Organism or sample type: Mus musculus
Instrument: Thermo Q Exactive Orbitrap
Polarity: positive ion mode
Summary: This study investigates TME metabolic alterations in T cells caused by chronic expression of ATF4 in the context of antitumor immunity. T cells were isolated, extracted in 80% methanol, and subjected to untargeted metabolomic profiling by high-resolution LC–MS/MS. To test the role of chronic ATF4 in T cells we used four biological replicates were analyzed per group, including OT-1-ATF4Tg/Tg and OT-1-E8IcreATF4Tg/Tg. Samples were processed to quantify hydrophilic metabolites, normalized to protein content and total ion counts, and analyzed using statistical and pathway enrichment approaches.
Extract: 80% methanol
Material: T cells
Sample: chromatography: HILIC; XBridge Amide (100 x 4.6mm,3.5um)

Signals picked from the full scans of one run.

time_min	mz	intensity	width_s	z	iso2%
20.24	146.145	2.2e4	41	-	-
20.27	132.098	2.1e5	19	-	-
20.27	147.162	1.6e5	24	-	-
20.27	112.112	8.1e4	36	-	-
20.27	245.233	5.0e4	17	-	-
20.27	231.218	3.4e4	41	-	-
20.27	120.102	3.3e4	220	-	-
20.27	139.098	3.2e4	33	-	-
20.30	165.051	4.8e5	31	1	13
20.30	174.896	1.0e5	21	-	-
20.30	146.160	9.2e4	16	-	-
20.30	134.117	7.2e4	455	-	-
20.30	166.051	4.2e4	35	-	-
20.30	154.044	3.2e4	288	-	-
20.30	170.159	2.8e4	26	-	-
20.33	64.016	5.1e5	33	-	-
20.33	225.072	3.2e5	73	1	16
20.33	113.107	1.7e5	182	-	-
20.33	206.077	1.3e5	96	-	-
20.33	103.087	4.2e4	372	-	-
20.33	263.027	3.4e4	14	-	-
20.33	294.854	2.7e4	12	-	-
20.33	164.128	2.6e4	144	-	-
20.33	256.898	2.4e4	9	-	-
20.33	199.039	2.2e4	90	-	-
20.33	186.043	2.0e4	21	-	-
20.36	129.139	5.3e5	24	1	-
20.36	236.149	2.3e5	29	1	-
20.36	241.049	1.6e5	24	-	-
20.36	139.050	1.5e5	187	-	-
20.36	184.045	1.4e5	71	-	-
20.36	183.061	1.3e5	78	-	-
20.36	146.171	1.1e5	19	-	-
20.36	60.064	9.2e4	170	-	-
20.36	200.023	8.3e4	139	-	-
20.36	224.088	6.2e4	28	-	-
20.36	243.082	4.8e4	66	-	-
20.36	60.058	3.1e4	35	-	-
20.36	185.077	3.0e4	16	-	-
20.36	202.056	2.4e4	92	-	-
